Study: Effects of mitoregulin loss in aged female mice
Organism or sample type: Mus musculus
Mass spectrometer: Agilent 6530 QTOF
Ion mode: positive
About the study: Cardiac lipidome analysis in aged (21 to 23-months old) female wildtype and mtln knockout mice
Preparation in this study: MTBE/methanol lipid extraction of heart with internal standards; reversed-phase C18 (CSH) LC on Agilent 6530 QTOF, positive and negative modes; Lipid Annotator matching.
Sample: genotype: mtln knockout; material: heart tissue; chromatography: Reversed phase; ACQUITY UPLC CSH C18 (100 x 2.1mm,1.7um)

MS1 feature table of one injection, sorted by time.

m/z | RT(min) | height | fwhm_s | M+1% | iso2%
917.476 | 8.52 | 1.6e3 | 6 | - | -
1537.188 | 8.54 | 5.1e3 | 4 | 92 | 61
1518.259 | 8.54 | 4.9e3 | 5 | 100 | 47
303.181 | 8.54 | 4.4e3 | 7 | 26 | -
427.251 | 8.54 | 3.2e3 | 7 | 35 | -
805.608 | 8.54 | 2.7e3 | 7 | - | -
1601.205 | 8.54 | 2.0e3 | 4 | - | -
1521.230 | 8.55 | 8.7e3 | 6 | 96 | 47
746.453 | 8.55 | 7.7e3 | 7 | 62 | -
1524.199 | 8.55 | 6.6e3 | 6 | 87 | 47
1540.178 | 8.55 | 5.5e3 | 9 | 100 | 62
569.334 | 8.55 | 3.1e3 | 8 | 52 | 37
751.407 | 8.56 | 1.1e4 | 7 | 64 | 37
767.380 | 8.56 | 3.3e3 | 7 | 68 | 45
783.106 | 8.56 | 2.6e3 | 6 | 37 | -
914.657 | 8.56 | 1.8e3 | 8 | - | -
1566.184 | 8.58 | 3.5e3 | 10 | 94 | -
691.490 | 8.58 | 1.9e3 | 8 | - | -
1547.240 | 8.60 | 9.5e3 | 6 | 103 | 52
1572.198 | 8.60 | 4.8e3 | 6 | - | -
796.109 | 8.60 | 2.5e3 | 7 | 58 | 101
850.632 | 8.61 | 2.4e4 | 8 | 51 | 17
1550.212 | 8.61 | 2.0e4 | 6 | 84 | 47
856.605 | 8.61 | 2.7e3 | 6 | - | -
1189.912 | 8.61 | 1.8e3 | 8 | 128 | -
1594.194 | 8.62 | 2.0e3 | 14 | - | -
371.283 | 8.63 | 8.3e3 | 6 | 47 | -
744.569 | 8.63 | 8.0e3 | 6 | - | -
792.609 | 8.64 | 2.4e4 | 7 | - | -
1599.230 | 8.64 | 1.9e4 | 7 | 68 | 32
1598.207 | 8.64 | 1.4e4 | 7 | - | -
833.648 | 8.64 | 1.2e4 | 14 | - | -
755.578 | 8.64 | 6.5e3 | 8 | 34 | -
889.734 | 8.64 | 5.1e3 | 9 | 60 | -
875.718 | 8.64 | 4.0e3 | 11 | 55 | -
1193.414 | 8.64 | 3.9e3 | 7 | 140 | -
372.282 | 8.64 | 3.7e3 | 7 | 36 | -
1595.217 | 8.64 | 3.2e3 | 9 | 103 | 75
1582.213 | 8.64 | 3.1e3 | 9 | 82 | -
1568.192 | 8.64 | 2.7e3 | 7 | 151 | -
1538.151 | 8.64 | 2.5e3 | 7 | 107 | -
1621.236 | 8.64 | 2.1e3 | 11 | - | -
799.611 | 8.65 | 1.2e4 | 9 | 98 | -
1573.250 | 8.65 | 9.0e3 | 6 | 96 | 55
1516.168 | 8.65 | 6.7e3 | 6 | 101 | 52
1204.409 | 8.65 | 4.8e3 | 9 | 132 | -
1622.224 | 8.65 | 3.5e3 | 9 | 87 | 63
801.111 | 8.65 | 3.3e3 | 7 | 25 | 63
916.472 | 8.65 | 3.2e3 | 18 | 67 | 44
731.579 | 8.65 | 2.5e3 | 6 | - | -
1196.916 | 8.65 | 2.4e3 | 9 | 75 | -
1598.715 | 8.65 | 2.3e3 | 6 | 91 | 64
684.204 | 8.65 | 2.2e3 | 7 | 67 | 65
790.979 | 8.67 | 1.1e4 | 6 | - | -
827.587 | 8.67 | 7.4e3 | 13 | - | -
1013.715 | 8.67 | 2.5e3 | 6 | 64 | 36
858.098 | 8.67 | 2.4e3 | 6 | 62 | -
1609.204 | 8.67 | 2.2e3 | 9 | 89 | 69
1584.202 | 8.68 | 3.9e3 | 9 | 85 | 74
809.119 | 8.68 | 2.5e3 | 11 | 65 | -
1202.917 | 8.68 | 1.8e3 | 9 | 131 | -
572.401 | 8.68 | 1.8e3 | 6 | 79 | -
811.104 | 8.69 | 9.9e3 | 10 | - | -
798.607 | 8.69 | 6.4e3 | 20 | - | -
1602.233 | 8.69 | 4.1e3 | 9 | 83 | 52
802.608 | 8.69 | 3.8e3 | 11 | 52 | -
986.549 | 8.69 | 1.9e3 | 18 | - | -
822.124 | 8.69 | 1.8e3 | 11 | 78 | -
820.588 | 8.70 | 1.7e4 | 6 | 56 | -
826.583 | 8.70 | 1.5e4 | 13 | - | -
634.541 | 8.70 | 1.1e4 | 6 | 44 | 12
673.491 | 8.70 | 4.0e3 | 9 | 80 | -
1007.605 | 8.70 | 3.7e3 | 7 | 69 | 63
584.528 | 8.70 | 2.7e3 | 6 | - | -
818.589 | 8.71 | 4.1e3 | 4 | - | -
1626.222 | 8.71 | 2.1e3 | 15 | 80 | 64
908.577 | 8.71 | 2.0e3 | 12 | 55 | -
842.579 | 8.71 | 1.9e3 | 6 | 64 | -
807.619 | 8.73 | 2.3e4 | 10 | 53 | 27
878.587 | 8.73 | 7.3e3 | 14 | 59 | 22
895.576 | 8.73 | 5.2e3 | 9 | 47 | 20
823.616 | 8.74 | 5.2e3 | 11 | - | -
868.561 | 8.74 | 3.0e3 | 8 | 54 | -
639.496 | 8.74 | 2.9e3 | 6 | 54 | -
860.615 | 8.75 | 3.5e3 | 9 | - | -
960.494 | 8.75 | 3.3e3 | 9 | 54 | -
1453.118 | 8.75 | 3.1e3 | 6 | 97 | 44
824.110 | 8.75 | 2.1e3 | 6 | - | -
829.569 | 8.75 | 2.0e3 | 24 | - | -
886.626 | 8.75 | 1.7e3 | 9 | 60 | -
660.556 | 8.76 | 1.9e4 | 7 | 45 | 12
744.583 | 8.76 | 2.8e3 | 14 | - | -
804.595 | 8.76 | 2.6e3 | 13 | 63 | -
1204.777 | 8.76 | 1.8e3 | 8 | 75 | -
665.511 | 8.79 | 1.4e4 | 7 | 46 | 12
731.586 | 8.79 | 2.6e3 | 11 | - | -
1376.139 | 8.79 | 2.5e3 | 6 | 98 | 48
720.555 | 8.80 | 1.2e4 | 7 | 47 | 14
1231.051 | 8.80 | 2.5e3 | 4 | 79 | 41
904.603 | 8.80 | 1.8e3 | 10 | 79 | -
854.664 | 8.81 | 6.5e3 | 7 | 69 | -
707.502 | 8.81 | 4.2e3 | 6 | - | -
566.551 | 8.82 | 2.5e4 | 6 | 38 | 10
588.532 | 8.82 | 2.4e4 | 6 | 41 | -
686.571 | 8.82 | 8.9e3 | 7 | 50 | 18
808.593 | 8.82 | 8.8e3 | 14 | 52 | -
667.670 | 8.82 | 4.5e3 | 7 | 51 | -
685.436 | 8.82 | 4.3e3 | 22 | 57 | 23
604.506 | 8.82 | 3.8e3 | 6 | 37 | -
1154.071 | 8.82 | 3.6e3 | 4 | 92 | 41
708.509 | 8.82 | 3.5e3 | 10 | 50 | 16
1257.067 | 8.82 | 1.7e3 | 4 | 96 | 59
691.529 | 8.83 | 1.0e4 | 7 | 48 | 14
653.655 | 8.83 | 7.1e3 | 6 | 51 | 15
548.540 | 8.83 | 5.3e3 | 7 | 41 | -
872.646 | 8.83 | 3.3e3 | 7 | 65 | -
783.600 | 8.83 | 3.0e3 | 3 | - | -
801.575 | 8.83 | 1.8e3 | 4 | - | -
776.608 | 8.84 | 5.2e3 | 5 | 49 | -
828.560 | 8.84 | 3.5e3 | 6 | - | -
868.608 | 8.84 | 1.7e3 | 6 | - | -
840.644 | 8.86 | 1.1e4 | 17 | 51 | 19
538.520 | 8.86 | 8.8e3 | 6 | 39 | 9
1181.040 | 8.86 | 7.8e3 | 5 | 85 | 35
846.636 | 8.86 | 6.8e3 | 9 | 57 | -
625.624 | 8.86 | 6.1e3 | 6 | 41 | 14
639.638 | 8.86 | 4.7e3 | 8 | 48 | -
560.501 | 8.86 | 3.0e3 | 6 | 40 | -
1179.796 | 8.86 | 2.2e3 | 6 | 79 | 36
761.643 | 8.87 | 1.3e4 | 7 | - | -
756.627 | 8.87 | 3.5e3 | 6 | 55 | -
1179.807 | 8.87 | 2.0e3 | 8 | 89 | 41
631.471 | 8.88 | 2.3e4 | 6 | 41 | 16
768.556 | 8.88 | 1.0e4 | 8 | 46 | -
224.128 | 8.88 | 7.9e3 | 204 | 17 | -
222.112 | 8.88 | 4.1e3 | 127 | - | -
818.622 | 8.88 | 2.1e3 | 7 | - | -
1208.010 | 8.89 | 1.1e4 | 4 | 74 | 33
717.563 | 8.89 | 9.5e3 | 7 | 47 | 14
767.576 | 8.90 | 2.5e3 | 26 | - | -
239.221 | 8.90 | 1.8e3 | 14 | - | -
1207.058 | 8.92 | 4.9e3 | 5 | - | -
151.096 | 8.92 | 4.7e3 | 312 | 12 | -
876.651 | 8.92 | 4.0e3 | 9 | 59 | -
712.607 | 8.92 | 2.8e3 | 8 | 52 | -
1235.033 | 8.93 | 7.1e3 | 4 | 44 | 14
574.551 | 8.93 | 3.3e3 | 6 | 45 | -
592.566 | 8.94 | 1.5e4 | 6 | 42 | 10
856.587 | 8.94 | 5.7e3 | 28 | 57 | -
665.652 | 8.94 | 4.4e3 | 7 | 48 | -
693.684 | 8.94 | 3.0e3 | 6 | - | -
630.523 | 8.94 | 1.9e3 | 9 | - | -
512.872 | 8.95 | 1.4e4 | 6 | 64 | -
614.549 | 8.95 | 1.3e4 | 8 | - | -
564.535 | 8.95 | 7.9e3 | 7 | 40 | -
651.640 | 8.95 | 5.1e3 | 7 | 51 | -
679.670 | 8.95 | 4.3e3 | 7 | - | -
853.662 | 8.95 | 3.4e3 | 7 | - | -
586.517 | 8.95 | 2.3e3 | 9 | 53 | -
818.615 | 8.95 | 2.1e3 | 11 | - | -
1024.732 | 8.96 | 1.2e4 | 6 | 64 | 54
831.692 | 8.96 | 1.2e4 | 7 | 55 | -
1260.033 | 8.96 | 1.1e4 | 6 | 89 | 38
1233.069 | 8.96 | 7.3e3 | 5 | - | -
256.175 | 8.96 | 3.6e3 | 123 | - | -
706.635 | 8.96 | 2.6e3 | 6 | 52 | -
664.587 | 8.96 | 2.3e3 | 8 | - | -
828.643 | 8.97 | 9.1e3 | 6 | 57 | -
874.668 | 8.97 | 8.2e3 | 8 | 56 | -
813.675 | 8.97 | 6.2e3 | 7 | - | -
1414.155 | 8.97 | 4.2e3 | 6 | 96 | 47
830.627 | 8.97 | 3.9e3 | 5 | - | -
793.595 | 8.97 | 3.7e3 | 6 | - | -
898.720 | 8.97 | 2.9e3 | 8 | 80 | 38
776.627 | 8.99 | 1.4e4 | 9 | - | -
833.610 | 8.99 | 9.3e3 | 9 | - | -
848.650 | 8.99 | 8.4e3 | 6 | - | -
777.620 | 8.99 | 5.5e3 | 9 | - | -
805.671 | 8.99 | 5.2e3 | 4 | - | -
779.635 | 8.99 | 4.7e3 | 5 | - | -
798.610 | 8.99 | 3.0e3 | 10 | - | -
896.640 | 8.99 | 1.8e3 | 9 | - | -
121.051 | 8.99 | 1.7e3 | 126 | - | -
849.632 | 9.00 | 5.2e3 | 8 | - | -
660.549 | 9.00 | 4.4e3 | 8 | - | -
844.641 | 9.00 | 3.4e3 | 9 | 64 | -
100.112 | 9.00 | 2.2e3 | 99 | - | -
870.633 | 9.00 | 1.9e3 | 13 | 67 | -
665.512 | 9.01 | 6.6e3 | 8 | - | -
388.255 | 9.01 | 1.9e3 | 127 | - | -
815.082 | 9.02 | 2.2e3 | 10 | 57 | -
779.614 | 9.06 | 3.2e3 | 19 | - | -
824.622 | 9.07 | 7.5e3 | 10 | - | -
667.529 | 9.07 | 2.5e3 | 3 | - | -
772.617 | 9.08 | 1.2e4 | 7 | - | -
825.645 | 9.08 | 4.3e3 | 11 | - | -
793.577 | 9.08 | 2.5e3 | 11 | - | -
830.605 | 9.09 | 1.1e4 | 7 | 52 | 43
852.605 | 9.09 | 2.2e3 | 8 | - | -
691.670 | 9.09 | 2.1e3 | 11 | - | -
826.575 | 9.10 | 2.3e4 | 6 | 51 | 25
821.651 | 9.10 | 1.8e4 | 7 | 67 | 26
770.603 | 9.10 | 3.0e3 | 7 | 47 | -
677.659 | 9.10 | 2.7e3 | 11 | - | -
891.689 | 9.10 | 2.2e3 | 8 | 73 | -
905.707 | 9.10 | 2.0e3 | 7 | 78 | -
748.622 | 9.12 | 2.0e4 | 7 | 50 | -
610.542 | 9.12 | 2.0e4 | 8 | 38 | -
605.585 | 9.12 | 1.5e4 | 6 | - | -
780.593 | 9.12 | 1.4e4 | 7 | 52 | -
807.581 | 9.12 | 1.2e4 | 21 | - | -
1198.090 | 9.12 | 4.1e3 | 6 | 69 | 32
1158.107 | 9.12 | 3.2e3 | 6 | 81 | 33
787.612 | 9.12 | 2.7e3 | 6 | - | -
1175.096 | 9.12 | 2.4e3 | 6 | 100 | 58
680.699 | 9.12 | 1.8e3 | 6 | 48 | -
638.656 | 9.13 | 1.2e4 | 7 | 50 | 12
626.515 | 9.13 | 7.3e3 | 8 | 45 | 23
1178.098 | 9.13 | 7.2e3 | 6 | 82 | 37
591.398 | 9.13 | 5.3e3 | 6 | 41 | 16
1152.107 | 9.13 | 4.9e3 | 6 | 79 | 33
664.670 | 9.13 | 4.7e3 | 6 | - | -
866.661 | 9.13 | 3.7e3 | 9 | 67 | -
1155.108 | 9.13 | 3.3e3 | 6 | 72 | 31
1130.127 | 9.13 | 3.3e3 | 6 | 86 | 35
604.542 | 9.13 | 2.1e3 | 3 | - | -
610.616 | 9.14 | 1.0e4 | 6 | 40 | -
682.480 | 9.14 | 1.7e3 | 14 | - | -
680.476 | 9.15 | 1.1e4 | 14 | - | -
603.523 | 9.15 | 4.7e3 | 7 | - | -
662.572 | 9.15 | 3.7e3 | 10 | 54 | -
612.546 | 9.15 | 2.3e3 | 4 | - | -
624.636 | 9.15 | 2.1e3 | 8 | 45 | -
648.553 | 9.15 | 1.7e3 | 6 | - | -
679.431 | 9.16 | 1.2e4 | 6 | - | -
683.499 | 9.16 | 3.3e3 | 7 | 43 | -
667.528 | 9.18 | 6.1e3 | 4 | 50 | -
124.087 | 9.20 | 2.0e3 | 95 | - | -
239.223 | 9.21 | 3.4e3 | 12 | 18 | -
227.205 | 9.22 | 1.9e3 | 11 | - | -
654.461 | 9.24 | 9.2e3 | 6 | 68 | -
261.131 | 9.24 | 5.3e3 | 12 | 11 | -
1307.910 | 9.24 | 2.4e3 | 6 | 86 | 67
718.605 | 9.24 | 2.2e3 | 11 | 50 | -
436.643 | 9.24 | 2.0e3 | 6 | 68 | -
701.411 | 9.24 | 1.8e3 | 11 | 45 | -
225.209 | 9.25 | 4.8e3 | 11 | - | -
704.560 | 9.25 | 3.8e3 | 7 | 48 | -
602.548 | 9.26 | 6.4e3 | 6 | 45 | -
331.160 | 9.26 | 3.8e3 | 9 | 22 | -
317.144 | 9.27 | 6.6e3 | 9 | 17 | -
303.129 | 9.27 | 4.9e3 | 9 | - | -
580.567 | 9.27 | 3.4e3 | 7 | 44 | -
217.104 | 9.28 | 4.6e3 | 13 | - | -
211.193 | 9.28 | 2.2e3 | 11 | - | -
634.574 | 9.29 | 2.5e3 | 6 | 47 | 37
707.502 | 9.31 | 2.1e4 | 4 | 53 | 23
591.396 | 9.31 | 8.7e3 | 6 | 42 | 11
850.661 | 9.31 | 3.0e3 | 11 | - | -
714.597 | 9.31 | 1.7e3 | 3 | - | -
824.647 | 9.32 | 4.4e3 | 16 | - | -
916.678 | 9.32 | 3.8e3 | 10 | 68 | 26
1177.781 | 9.33 | 1.8e3 | 5 | 91 | -
730.575 | 9.34 | 7.2e3 | 9 | 53 | -
890.662 | 9.34 | 7.1e3 | 7 | 60 | -
903.653 | 9.34 | 5.3e3 | 10 | 57 | 22
1504.201 | 9.34 | 3.4e3 | 4 | 89 | 56
830.583 | 9.34 | 2.5e3 | 18 | 51 | -
920.645 | 9.34 | 1.9e3 | 14 | 61 | -
851.643 | 9.35 | 9.9e3 | 8 | 57 | 25
761.587 | 9.35 | 3.3e3 | 20 | - | -
1478.184 | 9.35 | 2.3e3 | 4 | 90 | 56
803.613 | 9.35 | 2.1e3 | 4 | - | -
240.152 | 9.37 | 1.9e3 | 104 | - | -
822.659 | 9.38 | 7.0e3 | 9 | 96 | -
1228.994 | 9.38 | 2.4e3 | 6 | 157 | -
1648.328 | 9.38 | 2.4e3 | 6 | 95 | 58
1626.344 | 9.39 | 3.9e3 | 6 | 85 | 60
606.582 | 9.39 | 3.9e3 | 6 | 42 | -
1593.260 | 9.39 | 1.8e3 | 6 | 96 | 73
795.667 | 9.39 | 1.7e3 | 7 | - | -
1600.338 | 9.40 | 9.9e3 | 6 | 95 | 56
819.687 | 9.40 | 8.7e3 | 11 | 51 | -
1574.327 | 9.40 | 7.7e3 | 5 | 99 | 57
1622.320 | 9.40 | 6.5e3 | 6 | 110 | 59
1603.327 | 9.40 | 3.2e3 | 6 | - | -
1202.980 | 9.40 | 2.4e3 | 6 | 154 | -
531.479 | 9.40 | 2.2e3 | 6 | - | -
475.414 | 9.40 | 1.9e3 | 7 | - | -
792.633 | 9.41 | 1.1e4 | 7 | - | -
1596.304 | 9.41 | 5.4e3 | 6 | 123 | 70
1215.986 | 9.41 | 3.6e3 | 6 | 147 | -
1202.972 | 9.41 | 2.6e3 | 8 | 140 | -
1604.310 | 9.41 | 2.2e3 | 6 | 63 | 75
825.627 | 9.42 | 1.3e4 | 9 | 57 | -
793.672 | 9.44 | 9.4e3 | 9 | 45 | -
810.154 | 9.44 | 8.8e3 | 7 | - | -
812.630 | 9.44 | 8.7e3 | 11 | - | -
907.627 | 9.44 | 2.3e3 | 11 | 53 | -
824.158 | 9.44 | 2.1e3 | 11 | - | -
759.612 | 9.44 | 1.9e3 | 33 | - | -
836.166 | 9.44 | 1.9e3 | 4 | - | -
877.639 | 9.45 | 7.3e3 | 10 | 59 | 25
802.166 | 9.45 | 2.5e3 | 8 | - | -
758.221 | 9.46 | 3.0e3 | 6 | 74 | 62
894.629 | 9.46 | 2.7e3 | 13 | 66 | 35
861.663 | 9.46 | 2.2e3 | 10 | 72 | -
867.612 | 9.46 | 1.9e3 | 3 | - | -
196.128 | 9.46 | 1.8e3 | 55 | - | -
569.437 | 9.46 | 1.7e3 | 9 | 44 | -
838.636 | 9.47 | 9.9e3 | 8 | - | -
839.649 | 9.47 | 5.5e3 | 9 | - | -
1378.156 | 9.47 | 3.2e3 | 4 | 91 | 40
1076.671 | 9.47 | 2.7e3 | 6 | 73 | 33
759.220 | 9.47 | 2.5e3 | 4 | 73 | 44
959.552 | 9.47 | 1.9e3 | 10 | 65 | -
840.667 | 9.48 | 2.2e3 | 6 | - | -
842.664 | 9.50 | 5.9e3 | 10 | 65 | 30
856.593 | 9.50 | 3.9e3 | 11 | 47 | -
796.052 | 9.50 | 2.9e3 | 6 | 122 | -
797.051 | 9.50 | 2.5e3 | 6 | 79 | -
1404.171 | 9.50 | 2.4e3 | 4 | 82 | 41
356.351 | 9.50 | 2.0e3 | 54 | - | -
591.497 | 9.51 | 1.1e4 | 5 | 35 | 9
586.540 | 9.51 | 4.9e3 | 6 | 53 | 15
607.470 | 9.51 | 3.9e3 | 4 | 35 | -
783.599 | 9.51 | 3.6e3 | 8 | - | -
1160.001 | 9.51 | 2.9e3 | 4 | 80 | -
828.643 | 9.51 | 2.1e3 | 6 | - | -
531.039 | 9.51 | 1.8e3 | 5 | 103 | -
1186.018 | 9.52 | 6.4e3 | 4 | 74 | 31
415.212 | 9.52 | 3.4e3 | 11 | - | -
1147.618 | 9.52 | 2.7e3 | 6 | - | -
1148.606 | 9.52 | 1.8e3 | 5 | 69 | -
1226.738 | 9.53 | 1.3e4 | 6 | 97 | 63
633.487 | 9.53 | 1.1e4 | 6 | 38 | 15
756.591 | 9.53 | 8.3e3 | 8 | 52 | 33
508.511 | 9.53 | 2.5e3 | 6 | 37 | -
778.578 | 9.53 | 2.4e3 | 12 | - | -
892.675 | 9.53 | 2.3e3 | 9 | 75 | -
1198.706 | 9.54 | 3.2e3 | 7 | 94 | 66
1236.033 | 9.54 | 1.9e3 | 4 | 87 | -
1212.033 | 9.56 | 8.0e3 | 6 | 99 | 46
866.663 | 9.56 | 2.6e3 | 8 | - | -
1262.050 | 9.57 | 1.1e4 | 6 | 87 | 40
582.585 | 9.57 | 1.8e3 | 6 | 55 | -
1312.064 | 9.58 | 8.0e3 | 6 | 91 | 47
732.647 | 9.58 | 5.3e3 | 4 | 53 | -
682.638 | 9.58 | 2.0e3 | 5 | - | -
651.552 | 9.58 | 1.8e3 | 8 | - | -
385.298 | 9.59 | 9.0e3 | 6 | 53 | -
690.602 | 9.59 | 6.0e3 | 7 | 46 | -
386.299 | 9.59 | 4.1e3 | 6 | 43 | -
744.649 | 9.59 | 3.6e3 | 6 | 56 | -
704.589 | 9.59 | 3.4e3 | 6 | 51 | -
746.661 | 9.59 | 2.4e3 | 6 | - | -
693.546 | 9.60 | 1.1e4 | 6 | 50 | 12
688.590 | 9.60 | 8.6e3 | 6 | 60 | -
735.538 | 9.60 | 1.7e3 | 6 | 73 | 45
709.526 | 9.61 | 3.8e3 | 8 | 51 | 30
1288.065 | 9.63 | 4.7e3 | 5 | 93 | 43
1238.049 | 9.63 | 3.7e3 | 4 | 71 | -
748.591 | 9.63 | 2.6e3 | 6 | 47 | -
758.597 | 9.65 | 3.1e3 | 7 | - | -
708.653 | 9.65 | 1.7e3 | 9 | 61 | -
868.679 | 9.66 | 3.0e3 | 11 | 57 | 23
1265.069 | 9.66 | 3.0e3 | 11 | 52 | 18
719.576 | 9.66 | 1.8e3 | 6 | - | -
774.605 | 9.67 | 3.4e3 | 8 | 49 | -
1261.101 | 9.67 | 2.7e3 | 6 | 109 | -
816.693 | 9.70 | 6.2e3 | 7 | - | -
1237.102 | 9.71 | 5.1e3 | 7 | 92 | -
576.572 | 9.71 | 5.1e3 | 7 | 50 | 25
632.538 | 9.71 | 4.6e3 | 6 | - | -
832.660 | 9.71 | 4.1e3 | 5 | 68 | -
1210.131 | 9.71 | 2.7e3 | 5 | - | -
600.589 | 9.71 | 2.7e3 | 7 | - | -
695.703 | 9.72 | 8.1e3 | 8 | 57 | 14
588.533 | 9.72 | 6.6e3 | 6 | 40 | 16
810.635 | 9.72 | 3.5e3 | 6 | - | -
391.285 | 9.72 | 3.1e3 | 124 | 32 | -
811.650 | 9.72 | 2.7e3 | 4 | 50 | -
667.671 | 9.73 | 1.7e4 | 6 | 50 | -
681.687 | 9.73 | 1.4e4 | 8 | 42 | 13
806.620 | 9.73 | 1.0e4 | 4 | 50 | -
853.481 | 9.73 | 7.8e3 | 6 | 54 | -
784.663 | 9.73 | 5.3e3 | 7 | 56 | -
397.201 | 9.73 | 2.8e3 | 6 | - | -
263.127 | 9.73 | 1.8e3 | 4 | - | -
566.551 | 9.74 | 2.1e4 | 6 | 43 | 9
653.656 | 9.74 | 2.0e4 | 6 | 44 | 12
659.502 | 9.74 | 1.5e4 | 11 | 42 | 17
789.680 | 9.74 | 9.7e3 | 11 | 60 | -
338.342 | 9.76 | 1.8e3 | 124 | - | -
791.665 | 9.76 | 1.7e3 | 9 | - | -
779.595 | 9.77 | 1.7e3 | 16 | - | -
502.321 | 9.77 | 1.7e3 | 18 | 45 | -
529.460 | 9.78 | 6.3e3 | 6 | 38 | -
808.620 | 9.78 | 2.5e3 | 5 | - | -
866.694 | 9.78 | 1.8e3 | 17 | 72 | -
